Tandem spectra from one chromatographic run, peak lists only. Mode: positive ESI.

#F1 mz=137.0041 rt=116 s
<mz>125.013 116.008 104.016 95.999 95.966 95.010 90.949 88.000 87.104 86.992 86.940 86.003 77.987 74.976</mz>
<intensity>8 16 48 100 6 58 5 8 6 84 4 11 16 5</intensity>

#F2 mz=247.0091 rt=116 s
<mz>204.939 189.915 187.003 186.930 185.009 171.978 171.908 168.989 168.921 159.007 153.893 143.985 143.014 140.993 125.002 108.914 92.901 90.905</mz>
<intensity>6 12 79 59 7 6 32 29 30 100 20 20 46 13 21 14 7 14</intensity>

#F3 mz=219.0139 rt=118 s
<mz>219.011 214.049 201.002 199.050 187.070 162.198 161.003 159.007 157.017 153.978 152.969 143.984 143.933 140.996 134.957 122.980 111.006 99.005</mz>
<intensity>8 4 5 4 4 5 4 100 5 4 14 47 5 8 7 7 4 6</intensity>

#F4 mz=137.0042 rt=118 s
<mz>134.982 120.962 116.006 108.011 105.004 104.015 101.850 101.070 99.008 97.006 96.041 95.998 95.910 95.009 87.991 86.994 86.000 77.987</mz>
<intensity>5 6 3 5 8 57 3 5 8 6 3 100 4 47 8 84 30 55</intensity>

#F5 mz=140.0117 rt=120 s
<mz>127.955 124.965 117.014 116.004 104.955 99.002 97.009 95.010 80.976 80.944 78.995</mz>
<intensity>54 18 33 44 31 31 100 51 37 28 35</intensity>

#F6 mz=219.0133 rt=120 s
<mz>219.015 201.005 196.960 177.903 162.001 160.007 159.007 152.973 143.983 141.988 140.996 134.958 125.971 125.012 110.990 97.008 90.952 80.993</mz>
<intensity>8 6 4 3 4 3 100 8 41 4 16 11 6 3 2 12 3 5</intensity>

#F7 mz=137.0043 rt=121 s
<mz>116.004 107.125 105.007 104.015 99.004 97.088 97.005 95.999 95.010 87.993 87.928 87.068 86.992 86.004 80.011 78.992 77.987 76.998</mz>
<intensity>3 4 9 44 4 4 7 100 86 4 4 5 68 6 6 3 21 4</intensity>

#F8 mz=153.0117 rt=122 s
<mz>150.949 141.017 140.981 138.998 132.014 126.989 125.994 118.015 110.021 109.012 104.956 101.015 97.007 96.985 90.946 78.998 74.932 72.939</mz>
<intensity>10 6 24 6 6 7 6 7 10 7 10 8 100 6 16 16 11 20</intensity>

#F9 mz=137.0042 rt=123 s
<mz>125.012 118.001 116.998 116.007 104.015 99.004 97.005 95.998 95.008 94.959 87.994 86.994 86.003 77.986 77.000 76.972 74.974 74.874</mz>
<intensity>5 5 10 6 39 6 10 73 95 5 8 100 43 25 7 4 4 5</intensity>

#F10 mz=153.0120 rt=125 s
<mz>150.966 141.016 140.980 128.981 125.957 123.010 122.968 109.011 108.991 106.978 101.015 97.008 92.941 90.946 88.980 79.017 78.992 74.933</mz>
<intensity>8 19 37 15 9 14 8 24 22 16 11 100 7 10 8 22 25 18</intensity>

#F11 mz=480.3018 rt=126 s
<mz>480.298 434.704 421.238 416.242 388.242 311.182 261.128 249.142 217.099 215.019 199.109 194.951 186.099 178.068 159.079 157.101 137.074 135.088</mz>
<intensity>100 2 12 2 2 2 3 2 2 2 2 2 2 2 3 2 2 2</intensity>

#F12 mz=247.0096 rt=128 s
<mz>189.916 187.001 186.929 171.904 168.991 168.922 166.998 160.013 159.007 153.892 143.983 143.961 143.013 140.996 126.920 125.002 97.009 90.903</mz>
<intensity>16 80 74 57 26 21 8 10 100 28 11 7 71 19 8 49 13 21</intensity>

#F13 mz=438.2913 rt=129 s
<mz>438.287 407.263 406.260 375.237 374.234 356.224 348.219 343.204 342.211 221.133 189.127 167.088 155.087 140.108 137.063 108.081 94.064 88.074</mz>
<intensity>100 4 15 2 9 2 2 1 4 1 1 1 1 3 1 1 1 1</intensity>

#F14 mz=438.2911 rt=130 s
<mz>438.287 407.263 406.260 375.237 374.233 356.222 348.216 342.208 314.177 310.184 193.100 192.095 181.100 155.088 143.085 140.109 137.060 70.064</mz>
<intensity>100 3 16 1 9 3 2 4 1 1 2 1 1 2 2 2 1 1</intensity>

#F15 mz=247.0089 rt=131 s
<mz>204.938 189.913 187.003 186.929 171.905 168.993 168.918 161.995 159.009 153.893 144.019 143.985 143.011 140.999 126.924 125.002 90.905 90.894</mz>
<intensity>9 15 67 73 43 37 31 7 100 41 10 45 44 14 7 18 11 10</intensity>

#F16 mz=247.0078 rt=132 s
<mz>189.917 187.002 186.930 171.903 168.990 168.918 159.007 157.019 153.892 144.985 143.985 143.012 140.997 126.926 125.972 125.002 108.915 90.903</mz>
<intensity>20 72 90 39 37 33 100 11 18 7 37 65 17 11 12 19 9 21</intensity>

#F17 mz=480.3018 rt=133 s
<mz>480.298 462.286 430.266 421.279 420.276 403.269 402.266 398.234 388.257 374.234 370.241 338.214 225.130 165.069 154.123 152.108 102.094 91.057</mz>
<intensity>100 5 3 5 34 5 27 2 3 6 7 4 2 2 3 2 2 2</intensity>

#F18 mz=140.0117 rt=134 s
<mz>125.975 124.967 119.013 99.003 98.004 97.008 96.008</mz>
<intensity>13 33 14 49 15 100 29</intensity>

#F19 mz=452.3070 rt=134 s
<mz>452.303 422.275 420.278 390.270 390.242 389.245 388.250 357.221 356.220 308.928 292.177 248.115 206.121 196.114 181.100 154.123 121.067 114.093</mz>
<intensity>100 2 11 2 1 2 10 2 7 2 1 2 1 1 2 2 2 4</intensity>

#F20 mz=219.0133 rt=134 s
<mz>219.010 209.123 201.000 198.138 196.958 177.025 159.008 156.979 152.969 143.984 140.996 134.956 128.996 125.972 122.986 98.999 97.006 80.995</mz>
<intensity>11 3 10 2 3 2 100 2 6 42 19 4 3 5 3 5 3 3</intensity>

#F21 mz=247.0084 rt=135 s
<mz>204.939 189.915 187.929 187.000 186.928 171.905 168.992 168.920 159.009 153.895 143.985 143.011 140.998 125.973 125.001 108.914 97.010 90.903</mz>
<intensity>6 8 6 54 50 35 29 25 100 20 20 34 15 6 29 14 16 7</intensity>

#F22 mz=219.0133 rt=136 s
<mz>219.011 201.000 196.958 176.979 159.007 158.946 152.973 144.990 143.983 143.930 140.998 138.952 138.054 134.957 125.975 118.083 97.006 80.992</mz>
<intensity>11 15 4 3 100 3 6 4 36 3 14 5 3 17 4 3 4 5</intensity>

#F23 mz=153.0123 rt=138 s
<mz>141.987 141.020 140.980 123.007 122.970 118.021 111.967 110.019 109.013 108.991 104.994 101.013 97.008 94.983 90.978 78.996 74.932 72.936</mz>
<intensity>24 30 16 17 20 11 7 28 16 11 10 9 100 11 9 31 10 28</intensity>

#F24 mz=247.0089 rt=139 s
<mz>204.938 189.914 187.003 186.928 171.905 168.992 168.919 159.008 153.894 143.984 143.012 140.998 127.988 126.925 125.974 125.002 108.916 90.905</mz>
<intensity>16 14 78 93 45 44 35 100 30 31 54 12 12 12 13 14 11 14</intensity>

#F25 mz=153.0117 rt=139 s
<mz>141.015 140.980 123.005 121.852 118.161 118.016 110.954 110.018 108.990 107.982 104.996 101.012 100.943 97.008 90.949 78.995 74.927 72.935</mz>
<intensity>10 28 11 7 9 6 8 18 11 6 15 6 7 100 15 19 6 7</intensity>

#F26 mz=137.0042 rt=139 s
<mz>121.945 116.999 116.005 104.014 97.003 95.999 95.012 94.984 87.991 87.927 86.992 86.000 78.995 77.986 77.057</mz>
<intensity>5 6 10 52 6 100 57 2 8 5 58 9 2 33 6</intensity>

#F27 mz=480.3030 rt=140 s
<mz>480.298 449.282 448.268 421.235 417.246 416.250 390.233 384.224 274.170 202.084 198.132 155.090 153.072 143.088 140.109 137.062 123.078 88.074</mz>
<intensity>100 3 15 2 3 9 3 3 2 2 3 2 2 2 2 2 1 2</intensity>

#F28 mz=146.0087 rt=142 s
<mz>134.924 125.013 116.981 116.906 116.005 108.956 105.005 104.014 102.952 95.999 95.010 90.947 87.996 86.992 86.004 81.014 72.940 70.957</mz>
<intensity>10 5 9 5 16 6 8 38 6 30 100 27 9 43 19 6 5 6</intensity>

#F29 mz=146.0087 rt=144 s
<mz>136.917 134.922 120.937 116.909 116.006 106.925 104.014 95.997 95.010 90.964 90.946 88.968 86.991 86.976 86.005 77.983 72.935 71.928</mz>
<intensity>27 38 12 14 30 37 34 28 100 15 43 23 30 13 27 15 15 27</intensity>

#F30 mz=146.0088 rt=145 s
<mz>136.916 134.920 125.012 116.005 108.001 105.013 104.015 97.000 95.999 95.970 95.009 91.944 91.055 90.947 88.912 87.997 86.990 86.002</mz>
<intensity>8 15 7 13 6 6 49 5 33 5 100 6 6 29 6 13 32 24</intensity>

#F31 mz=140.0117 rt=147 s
<mz>127.989 125.972 124.999 122.987 122.971 118.064 116.966 115.056 113.019 110.011 106.995 99.004 97.007 90.990 88.994 88.003 80.991 78.995</mz>
<intensity>30 12 15 33 19 9 12 24 11 17 16 19 100 20 50 16 9 30</intensity>

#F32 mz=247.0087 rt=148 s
<mz>189.915 187.003 186.929 173.905 171.905 168.993 168.918 159.009 153.894 143.984 143.010 140.996 126.989 125.002 109.982 108.916 97.008 90.904</mz>
<intensity>13 100 90 6 81 25 41 85 35 26 20 14 5 34 7 23 8 19</intensity>

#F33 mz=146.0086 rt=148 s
<mz>134.921 133.912 125.013 104.014 103.995 100.944 100.915 95.997 95.010 90.949 86.994 86.005 85.983 77.988 76.996 74.013 71.928 70.955</mz>
<intensity>26 13 14 28 13 13 15 50 100 36 44 43 17 45 17 17 21 31</intensity>

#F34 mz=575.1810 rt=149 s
<mz>575.177 515.224 414.115 413.122 412.135 411.128 411.069 383.103 383.006 382.098 381.093 378.922 337.025 302.879 249.071 217.049 192.971 172.050</mz>
<intensity>100 1 2 16 2 3 1 1 1 1 8 1 1 1 3 3 1 1</intensity>

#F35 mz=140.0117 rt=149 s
<mz>127.952 124.966 123.975 116.965 99.001 97.009 88.989 87.991 86.996 78.998 76.927</mz>
<intensity>20 25 15 15 100 43 20 25 29 24 19</intensity>

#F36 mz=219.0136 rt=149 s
<mz>219.013 182.028 175.979 161.992 160.020 159.007 158.955 143.983 140.996 140.978 134.957 122.987 120.990 114.950 110.985 99.002 97.008 95.006</mz>
<intensity>13 3 3 4 3 100 6 38 14 3 10 10 4 4 5 4 4 3</intensity>

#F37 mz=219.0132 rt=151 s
<mz>219.014 168.963 159.007 152.961 150.950 143.983 140.996 138.948 127.951 125.974 122.987 117.015 115.967 110.989 100.946 97.007 79.015 78.995</mz>
<intensity>13 3 100 5 5 51 8 4 3 3 13 4 3 3 4 14 3 3</intensity>

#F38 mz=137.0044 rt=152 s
<mz>129.012 125.012 120.982 116.005 107.000 104.014 95.999 95.009 88.991 87.928 87.915 86.992 86.003 85.988 78.994 77.989 76.998</mz>
<intensity>13 10 5 17 5 45 34 100 9 6 3 66 15 7 7 17 8</intensity>

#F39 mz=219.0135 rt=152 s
<mz>219.012 189.094 159.007 147.052 145.982 143.984 143.925 142.978 140.997 140.972 134.959 126.971 125.975 122.987 107.963 97.988 80.993 78.999</mz>
<intensity>6 3 100 4 3 30 3 4 24 3 6 3 7 7 4 3 3 3</intensity>

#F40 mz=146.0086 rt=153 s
<mz>136.914 134.919 132.925 109.961 104.015 96.910 96.001 95.009 90.954 88.051 87.999 87.973 86.993 86.003 81.948 77.986 72.938 71.927</mz>
<intensity>20 26 12 14 31 16 60 97 12 13 22 14 100 75 19 13 21 14</intensity>

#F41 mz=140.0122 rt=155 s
<mz>125.975 125.000 124.966 121.000 118.993 110.009 108.961 99.003 97.007 92.982 80.992</mz>
<intensity>44 16 18 20 21 25 19 73 100 44 23</intensity>

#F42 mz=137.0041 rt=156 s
<mz>125.009 116.009 104.015 102.953 99.005 97.005 96.989 95.999 95.010 89.998 87.997 86.992 86.003 80.014 77.988 77.885 76.994 74.017</mz>
<intensity>8 9 50 4 4 10 4 69 100 4 9 66 28 10 52 5 10 6</intensity>

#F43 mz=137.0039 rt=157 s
<mz>125.011 118.992 116.007 109.986 107.002 105.002 104.014 95.998 95.009 87.991 87.928 86.993 86.080 86.004 85.981 85.882 76.987 71.903</mz>
<intensity>6 5 7 4 5 4 59 85 100 5 4 59 4 19 4 4 7 7</intensity>

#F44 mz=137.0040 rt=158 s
<mz>125.125 125.011 116.009 109.989 104.014 103.980 96.998 96.000 95.010 87.992 87.928 86.993 86.005 81.948 77.988 77.000 74.011 69.974</mz>
<intensity>5 15 12 6 27 5 18 72 93 11 7 100 16 6 27 9 12 5</intensity>

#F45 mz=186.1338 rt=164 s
<mz>171.904 168.994 163.120 159.117 157.104 157.077 155.956 153.893 152.935 145.057 143.985 143.932 125.003 121.987 98.996 95.016 81.001 79.019</mz>
<intensity>17 10 8 16 8 12 11 8 10 10 9 7 8 8 9 7 10 100</intensity>

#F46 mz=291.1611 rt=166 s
<mz>291.158 274.151 273.147 230.962 213.028 191.006 190.963 170.928 159.086 152.946 151.962 150.941 134.979 129.071 106.925 105.041 90.947 74.924</mz>
<intensity>100 16 67 16 8 20 9 10 11 28 9 11 14 9 12 15 8 11</intensity>

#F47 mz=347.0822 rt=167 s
<mz>347.077 332.049 331.046 317.031 314.044 304.065 297.035 290.040 289.036 286.049 285.042 269.045 258.053 257.047 215.032 201.055 163.042 137.023</mz>
<intensity>100 18 33 15 17 9 11 6 51 11 9 9 8 7 7 6 7 12</intensity>

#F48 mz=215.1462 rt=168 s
<mz>215.142 197.125 174.983 172.991 172.123 158.105 157.104 146.009 145.069 143.086 141.072 136.973 133.092 116.007 115.056 96.008 95.009 86.003</mz>
<intensity>41 22 22 22 22 25 23 29 48 28 24 23 20 57 42 24 100 18</intensity>

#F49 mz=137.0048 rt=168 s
<mz>125.010 116.008 109.986 108.011 104.015 98.984 96.978 95.999 95.976 95.009 88.000 86.993 86.002 77.990 74.014 72.939 71.008 69.976</mz>
<intensity>7 10 6 6 73 6 6 90 7 100 18 93 8 10 11 8 10 8</intensity>

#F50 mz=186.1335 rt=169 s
<mz>171.902 163.115 162.099 155.952 143.013 141.061 137.014 127.098 115.007 97.021 97.000 95.013 79.021 79.005 78.012 77.003</mz>
<intensity>7 7 5 4 8 6 9 8 8 10 15 7 100 15 14 8</intensity>

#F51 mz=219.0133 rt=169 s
<mz>219.011 200.982 186.936 176.986 168.953 159.145 159.008 152.968 143.982 142.980 140.998 138.950 134.957 123.980 122.987 108.957 99.000 82.074</mz>
<intensity>16 2 3 2 3 3 100 5 34 4 12 3 7 3 4 3 6 3</intensity>

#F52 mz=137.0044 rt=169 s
<mz>134.982 116.009 109.983 107.000 105.009 104.014 95.999 95.010 90.946 87.930 87.035 86.992 86.965 86.005 79.017 77.976 76.999</mz>
<intensity>7 9 10 7 19 45 58 100 6 4 9 60 17 5 7 13 9</intensity>

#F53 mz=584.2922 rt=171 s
<mz>584.289 525.268 524.273 492.243 460.214 450.197 370.198 338.173 337.105 248.098 247.076 223.114 193.101 168.103 158.061 105.067 105.034 87.044</mz>
<intensity>100 8 28 7 9 3 4 5 6 3 3 3 4 3 3 3 13 3</intensity>

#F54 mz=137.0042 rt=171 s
<mz>119.919 116.006 109.988 108.012 104.015 97.004 95.999 95.009 94.964 87.997 87.094 86.993 86.977 86.004 78.995 77.010</mz>
<intensity>6 17 5 4 72 13 88 72 9 8 11 100 21 21 9 7</intensity>

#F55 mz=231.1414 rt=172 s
<mz>206.977 188.966 188.932 185.133 175.076 170.956 157.103 143.088 134.979 131.087 130.077 129.072 128.061 118.072 117.070 92.058 79.058 74.930</mz>
<intensity>27 63 21 53 28 72 59 58 19 47 24 43 55 22 25 18 21 100</intensity>

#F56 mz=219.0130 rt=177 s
<mz>159.008 157.066 156.976 152.969 144.995 143.984 140.997 134.958 127.951 127.006 125.974 108.957 103.972 99.006 97.007 86.007 79.021 78.997</mz>
<intensity>100 7 12 10 5 50 36 19 6 6 31 9 10 6 9 6 21 7</intensity>

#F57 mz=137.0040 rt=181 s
<mz>116.995 116.011 113.021 108.017 107.142 104.016 102.954 99.003 95.999 95.073 95.009 86.994 86.003 79.020 77.988 77.969 76.999 74.012</mz>
<intensity>5 9 6 5 5 48 13 13 100 6 90 88 7 14 27 10 6 5</intensity>

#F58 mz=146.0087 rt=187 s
<mz>123.993 115.025 108.952 105.018 104.014 96.001 95.009 90.947 86.993 86.005 82.092 78.014</mz>
<intensity>22 19 13 22 20 60 100 28 45 19 24 15</intensity>

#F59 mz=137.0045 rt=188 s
<mz>125.011 107.000 104.015 104.000 99.006 97.006 95.999 95.968 95.107 95.010 94.042 87.088 86.993 86.041 86.003 77.987 76.998 74.012</mz>
<intensity>15 8 14 11 6 5 75 9 9 100 5 8 59 11 21 40 7 5</intensity>

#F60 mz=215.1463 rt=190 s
<mz>215.144 187.152 171.120 159.115 159.081 158.106 157.100 145.102 145.067 143.085 131.086 129.071 116.062 115.054 105.072 105.048 95.008 91.054</mz>
<intensity>100 25 14 13 20 13 21 13 59 14 34 19 20 23 12 12 13 32</intensity>

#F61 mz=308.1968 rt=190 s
<mz>308.194 273.147 200.114 188.971 188.931 177.010 174.974 172.996 170.958 161.003 159.006 152.946 152.917 150.950 136.972 110.954 109.064 74.929</mz>
<intensity>44 22 11 77 10 10 14 17 46 12 24 41 12 16 19 13 15 100</intensity>

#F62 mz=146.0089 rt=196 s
<mz>134.012 125.008 123.985 116.911 116.006 102.955 97.005 95.996 95.010 90.090 87.993 87.928 87.905 86.994 86.006 81.033 77.987 72.936</mz>
<intensity>13 14 20 15 18 14 28 24 100 17 24 13 21 25 58 15 19 9</intensity>

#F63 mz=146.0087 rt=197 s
<mz>138.982 134.918 131.962 123.964 118.993 116.005 106.986 104.017 95.009 90.939 87.999 87.927 87.875 86.991 86.004 77.987 76.990</mz>
<intensity>10 8 10 8 12 30 22 30 100 8 5 5 5 23 10 12 9</intensity>

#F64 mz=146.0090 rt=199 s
<mz>116.096 104.013 97.004 96.002 95.978 95.010 90.950 89.901 88.913 88.022 86.993 86.003 70.957</mz>
<intensity>4 33 11 11 14 100 8 8 10 10 42 58 9</intensity>

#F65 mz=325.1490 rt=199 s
<mz>307.134 253.086 235.079 221.083 207.084 203.071 186.928 181.070 178.084 167.036 161.023 154.073 153.070 149.024 131.049 131.013 103.055 91.055</mz>
<intensity>33 70 10 14 9 34 8 21 6 47 11 5 15 100 25 13 22 20</intensity>

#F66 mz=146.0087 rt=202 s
<mz>136.934 117.015 103.004 95.997 95.009 78.004 77.986</mz>
<intensity>15 18 30 76 100 36 86</intensity>

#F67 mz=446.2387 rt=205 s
<mz>446.237 428.223 385.175 266.123 180.982 122.069 121.066 119.061 109.066 93.069 91.054</mz>
<intensity>68 8 3 4 2 8 100 26 9 12 25</intensity>

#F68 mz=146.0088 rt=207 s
<mz>117.006 116.915 104.009 95.998 95.979 95.009 86.994</mz>
<intensity>24 16 21 16 22 100 57</intensity>

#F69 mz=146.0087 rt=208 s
<mz>143.946 137.009 125.012 118.949 117.931 110.992 104.013 101.949 99.001 95.998 95.009 87.990 86.993 86.005 78.895 77.985 72.937</mz>
<intensity>42 26 18 13 25 14 100 17 17 28 91 14 16 53 21 6 9</intensity>

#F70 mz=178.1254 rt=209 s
<mz>178.125 150.016 142.978 134.952 121.971 119.941 119.050 118.922 106.014 105.917 105.016 101.004 97.005 96.001 95.012 91.055 87.990 79.017</mz>
<intensity>23 6 4 4 4 6 20 3 6 3 6 15 18 7 11 100 5 12</intensity>

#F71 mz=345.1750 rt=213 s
<mz>345.174 245.121 227.109 212.083 199.111 188.088 184.087 183.081 175.110 171.117 169.067 159.082 156.092 143.087 142.079 135.078 128.064 83.051</mz>
<intensity>50 100 20 11 29 10 11 12 14 13 19 14 28 15 11 16 13 20</intensity>

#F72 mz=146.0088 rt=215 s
<mz>124.914 115.972 105.045 104.014 99.006 96.000 95.050 95.007 89.944 86.002 77.990 76.998 70.959</mz>
<intensity>22 33 26 70 23 100 63 40 37 36 37 29 37</intensity>

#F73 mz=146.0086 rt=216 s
<mz>123.963 104.013 95.998 95.012 86.002</mz>
<intensity>13 100 19 72 26</intensity>

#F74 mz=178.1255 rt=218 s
<mz>178.123 135.105 132.951 127.008 120.053 119.051 119.030 118.922 118.040 106.010 100.998 98.995 96.006 91.055 89.993 79.021 77.987</mz>
<intensity>14 3 2 3 2 14 3 4 5 4 4 6 3 100 8 5 5</intensity>

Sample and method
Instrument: Maxis II HD Bruker q-TOF
Study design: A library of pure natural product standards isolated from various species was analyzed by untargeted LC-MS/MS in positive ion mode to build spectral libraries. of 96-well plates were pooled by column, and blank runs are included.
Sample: run type: standard
Data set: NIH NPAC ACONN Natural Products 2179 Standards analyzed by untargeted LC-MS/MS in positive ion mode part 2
